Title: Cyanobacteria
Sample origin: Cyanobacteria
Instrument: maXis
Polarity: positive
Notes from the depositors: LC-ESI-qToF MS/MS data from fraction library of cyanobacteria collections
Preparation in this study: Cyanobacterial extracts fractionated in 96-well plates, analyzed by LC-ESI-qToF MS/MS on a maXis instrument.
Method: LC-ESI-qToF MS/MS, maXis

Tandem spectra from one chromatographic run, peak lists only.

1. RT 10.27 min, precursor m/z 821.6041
Mass  int
140.9732  381
149.0956  474
226.9541  968
227.9530  453
285.2313  371
301.1794  360
306.8882  402
308.8893  443
326.8824  453
475.3603  525
480.1282  360
480.5535  432
494.5652  999
495.2990  443
495.5652  978
522.5959  402
536.7567  360
569.3395  371
605.4213  381
640.4389  360
702.8453  360
732.5430  381
736.3079  381

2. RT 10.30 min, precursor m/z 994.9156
Mass  int
226.9492  93
456.8289  40
520.5840  53
522.5953  999
522.8033  42
523.5980  417
524.6026  141
525.6122  44

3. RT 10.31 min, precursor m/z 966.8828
Mass  int
226.9494  59
362.9292  45
494.5661  999
495.2986  877
495.5669  399
496.3011  290
496.5761  70
643.2662  44
966.8832  42

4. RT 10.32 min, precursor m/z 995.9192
Mass  int
158.9648  44
226.9499  134
390.1440  43
495.3016  44
518.3581  41
520.5793  84
521.8441  43
522.5975  999
523.6036  393
524.6018  187
524.8218  61
525.6155  60
526.5285  41
561.3381  44

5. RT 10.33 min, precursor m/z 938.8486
Mass  int
158.9574  73
231.0953  73
327.1745  88
341.1925  66
362.9278  143
379.0939  68
413.2649  84
456.8166  72
462.8386  72
466.2232  116
466.5342  999
467.5341  595
468.5380  70
480.9055  68
487.0487  72
491.3539  64
492.2500  77
495.5701  68
508.5266  73
509.5775  70
536.8821  75
648.8436  66
686.5478  77
750.4614  77
770.8315  66
791.8048  90
894.4120  68
938.8367  123

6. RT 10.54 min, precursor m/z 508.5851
Mass  int
145.8621  12
195.9605  16
203.1069  14
226.9495  16
256.3020  34
260.2640  14
260.8873  12
270.3195  12
285.2961  12
292.1715  12
301.9028  12
306.8913  43
319.8010  14
324.1974  13
347.7908  11
357.0681  12
371.1649  21
371.8157  11
374.8824  20
376.2362  12
396.9952  11
401.1302  12
414.7847  12
464.3007  11
490.5258  16
506.3993  12
506.5689  30
508.5830  999

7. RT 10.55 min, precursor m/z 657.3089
Mass  int
119.0959  72
226.9535  209
227.9537  74
242.9253  60
243.9439  69
250.8906  93
254.1483  67
255.1297  79
284.3019  60
346.7893  69
377.8749  67
388.8484  168
430.9145  79
456.8344  55
456.8770  67
469.1922  43
470.2102  50
471.0882  67
474.9194  76
479.2406  69
494.5852  96
539.2330  110
540.2371  72
585.2744  148
592.8399  62
618.9805  67
655.4832  50
657.3063  999

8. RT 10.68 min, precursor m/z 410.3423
Mass  int
166.0898  77
226.9477  68
240.9219  93
344.6718  81
407.2756  74
408.3086  88
410.3379  999

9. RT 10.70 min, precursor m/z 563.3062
Mass  int
158.9661  30
184.8942  19
226.9524  34
362.9262  82
433.1976  48
434.2514  35
435.2556  45
436.2593  46
437.2796  22
447.2223  65
448.2230  34
448.2639  34
449.2239  18
461.2332  75
462.2383  28
463.2515  22
464.2448  19
489.2643  30
507.2713  46
508.2791  17
517.2586  28
534.2630  29
535.2991  109
536.2773  36
536.3077  50
538.3058  16
561.3999  23
563.3033  999

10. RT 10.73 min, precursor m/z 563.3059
Mass  int
158.9622  56
158.9903  24
226.8367  25
226.9512  72
294.9910  24
362.9242  67
405.2035  25
406.2045  26
419.2246  32
430.9161  23
433.1989  40
434.2433  37
435.2541  120
436.2543  34
447.2163  99
448.2660  25
449.2166  27
461.2327  87
462.2393  56
507.2782  64
508.2758  34
518.2633  23
534.2628  29
535.2815  123
536.2670  45
536.3092  80
548.2809  24
563.3007  999

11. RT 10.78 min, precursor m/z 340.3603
Mass  int
95.0850  52
180.1072  50
270.2790  62
271.1349  53
321.3158  36
338.2466  50
338.2967  40
338.3437  115
340.3572  999

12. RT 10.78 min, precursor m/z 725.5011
Mass  int
146.0641  84
158.9906  65
184.9039  72
226.9517  126
230.9323  69
246.9497  82
252.8819  91
253.8849  71
313.2642  69
315.1799  82
320.8606  77
352.8981  64
387.1977  91
404.9259  67
427.7348  69
466.8171  64
588.3715  65
590.3563  69
592.8979  77
593.7996  67
685.4391  198
686.4312  86
721.5287  94
722.4368  74
722.4828  112
722.5217  77
723.1491  205
725.4968  999

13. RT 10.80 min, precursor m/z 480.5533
Mass  int
117.0908  17
213.0164  19
239.2323  14
242.2803  17
243.2789  17
254.2814  16
256.2951  21
307.1785  15
314.1913  17
330.6654  14
335.3652  15
343.1626  18
345.2489  16
360.9938  14
384.9997  13
403.2974  14
412.8947  16
426.4226  13
438.4498  13
439.1353  16
440.0057  14
441.3142  14
455.1044  14
464.5113  11
478.1342  14
480.5495  999

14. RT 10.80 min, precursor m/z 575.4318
Mass  int
149.0912  45
158.9613  63
223.1323  48
226.9580  53
235.0548  49
238.9522  63
249.1391  41
294.9369  56
301.1768  61
363.2499  124
364.2569  48
364.9183  50
365.2491  51
371.7749  79
430.9185  45
437.1497  44
446.8708  49
447.7716  49
490.3095  51
514.8934  46
517.1133  45
540.8514  53
564.9945  61
572.5680  58
573.3286  36
573.4328  83
573.8425  68
575.4299  999

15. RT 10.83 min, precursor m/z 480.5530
Mass  int
107.9697  35
140.0677  34
155.1122  44
197.0291  40
242.2951  39
243.2946  35
243.9377  41
258.2690  25
284.3153  39
301.2081  46
369.0057  39
392.8659  39
441.3013  50
442.3162  35
454.5062  33
459.3307  32
464.4980  46
480.5497  999

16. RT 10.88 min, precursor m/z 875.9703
Mass  int
158.1153  92
200.9503  101
226.9539  247
294.9301  122
301.1894  94
301.2654  85
332.8282  85
370.2169  114
380.3610  92
395.1752  87
483.3208  85
494.5699  177
505.2630  92
512.8204  87
518.5651  92
522.5965  999
523.5931  389
534.0618  85
547.4094  90
579.9592  101
592.2848  232
594.2844  96
607.8470  96
650.8204  87
675.4672  96
738.9880  90
767.0156  92
873.5617  140

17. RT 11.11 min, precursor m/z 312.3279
Mass  int
96.0967  28
107.9625  39
110.9743  30
158.9622  36
175.9517  56
184.8810  35
199.9897  29
247.0023  28
291.0423  40
298.3677  45
310.1363  36
310.3118  53
312.3256  999

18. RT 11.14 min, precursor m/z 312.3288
Mass  int
107.9681  43
135.0525  56
150.1281  54
177.1622  51
208.7732  50
223.9683  73
226.9552  93
243.9449  64
268.2158  50
268.8485  60
310.1371  64
310.3132  88
312.3264  999

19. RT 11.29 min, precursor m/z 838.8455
Mass  int
109.1121  99
158.9630  227
191.0845  90
226.9511  999
227.9523  92
244.1892  84
293.1313  90
362.9250  134
363.9302  86
381.2946  78
430.9127  315
431.9163  105
482.5352  88
489.0892  94
511.2820  84
523.6082  80
535.9467  92
566.8900  149
566.9389  109
567.8743  80
634.8611  115
670.6057  97
702.8572  243
704.8851  97
724.4116  84
738.2928  155
770.8387  90
835.5511  109

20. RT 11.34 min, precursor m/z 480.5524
Mass  int
97.1004  40
108.0771  35
123.1082  36
144.9811  33
149.0182  45
158.9655  40
167.0044  38
200.1279  39
212.1457  38
226.2469  44
254.2742  33
256.9575  33
258.2448  33
277.7388  40
285.1446  42
309.9544  39
334.0979  43
347.8498  44
406.8464  40
477.8077  34
478.4126  34
478.6521  52
480.5486  999

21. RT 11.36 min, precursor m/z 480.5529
Mass  int
151.1490  56
200.1220  42
226.9475  35
228.2687  36
231.2494  35
242.2869  46
254.2852  63
256.2896  33
258.2763  93
265.0241  38
270.3122  40
278.0966  44
282.1707  41
283.1746  42
335.2406  44
394.4285  47
465.5185  44
466.5193  36
477.4153  42
480.5485  999

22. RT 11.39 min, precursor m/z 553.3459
Mass  int
149.0909  52
205.1640  54
216.9204  79
226.9517  45
254.2797  47
309.2312  58
310.0765  50
336.2460  71
340.2591  51
388.3099  47
418.8603  53
441.2186  122
458.3318  47
464.5184  72
472.3656  108
473.3666  45
482.9850  49
497.1500  58
497.2785  999
498.0335  45
498.2837  202
499.2805  86
514.1836  46
522.5759  56
550.6216  65
551.4115  78
551.5698  49
551.6190  60

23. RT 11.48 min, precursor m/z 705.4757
Mass  int
158.9624  175
200.9558  49
226.9498  454
233.2051  49
247.0830  46
329.2395  55
362.9266  65
368.3923  57
397.2193  49
423.3028  50
430.9148  210
432.9184  65
433.9349  56
466.5526  55
491.3700  49
495.2567  133
498.8990  115
549.3666  48
551.3186  75
566.8930  70
588.4835  46
595.3643  56
607.3954  52
634.9092  56
661.0046  51
669.9949  54
702.6565  50
705.4661  999

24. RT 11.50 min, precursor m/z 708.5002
Mass  int
163.1123  135
178.1195  141
226.9174  198
226.9509  131
311.3183  151
379.9231  161
404.9048  128
406.8254  155
422.8737  138
430.9147  135
439.1920  128
443.3676  128
447.8926  168
476.2721  138
495.2606  370
551.3376  276
571.8927  131
573.4979  128
607.4044  135
663.4537  316
693.6261  192
699.6146  131
705.4706  810
706.4769  814
706.6642  138
706.8137  155
706.9196  141
708.4958  999

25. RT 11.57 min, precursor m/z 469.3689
Mass  int
172.1149  27
200.9520  26
213.0394  17
213.1847  17
226.9539  34
238.0576  16
243.3035  24
244.1456  19
254.0591  24
264.9241  18
288.0468  16
300.7484  17
309.1593  17
314.3427  18
329.1901  20
331.1792  16
352.8030  16
355.4372  16
395.9524  17
413.1896  17
466.0230  19
466.5370  190
466.8214  20
467.2964  39
467.5384  130
467.6813  17
467.7975  17
469.3658  999

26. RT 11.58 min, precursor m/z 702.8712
Mass  int
129.9856  79
158.9620  392
159.9665  96
175.9536  83
185.7816  79
189.9883  104
207.1573  87
224.9822  79
226.9520  999
279.1701  130
293.1721  85
345.1488  89
348.2952  92
362.9295  392
388.2476  85
426.1510  100
430.9121  803
456.8423  79
481.0978  85
498.8942  138
566.8827  222
575.5024  87
609.5579  79
624.7469  85
634.8853  83
681.5195  89
699.7023  134
700.6249  94

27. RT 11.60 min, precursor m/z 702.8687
Mass  int
158.9623  294
226.9518  505
228.9486  69
257.1482  111
296.9458  92
316.2680  74
324.2678  95
362.9230  774
400.2800  78
421.3932  78
430.9122  999
430.9639  74
431.9154  210
432.9338  74
482.5208  71
498.9009  355
499.9038  99
566.8887  154
567.8917  81
577.8478  74
629.3555  78
632.5889  93
634.8892  114
667.4172  74
673.4674  81
699.6049  125
700.5201  93
700.6082  106

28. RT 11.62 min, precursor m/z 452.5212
Mass  int
171.0791  38
185.8132  35
187.0358  116
188.0364  31
216.9225  30
226.2516  28
228.2408  32
229.2613  29
254.7340  28
256.2947  38
259.0180  30
261.0239  58
275.1297  34
283.9545  44
293.2047  28
296.0916  31
299.2164  31
338.8275  28
360.8253  45
368.7396  35
382.2972  34
385.1303  34
413.2624  40
418.6795  43
447.1081  29
449.7212  29
450.7263  33
452.5160  999

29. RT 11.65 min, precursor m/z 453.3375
Mass  int
135.0594  30
172.0954  31
180.9828  26
187.0358  617
188.0389  113
205.0186  26
215.2543  26
216.9208  39
226.9491  48
239.8448  29
261.0233  26
320.8595  54
322.7699  29
369.3849  26
376.3217  31
393.8691  30
405.8202  25
451.3112  40
453.3308  999

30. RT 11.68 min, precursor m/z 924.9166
Mass  int
158.9644  62
164.9192  45
174.9433  45
226.9481  98
294.9410  48
362.9350  69
381.2892  45
430.9126  54
453.9016  45
454.8604  57
481.3057  46
494.5655  999
495.5674  566
496.5710  159
537.2219  151
538.2306  88
569.2481  57
570.2698  54
606.2286  46
613.2313  47
645.2615  86
646.2626  201
647.2717  61
787.8868  45
921.6671  54
922.0171  216
922.5737  64
922.9183  47
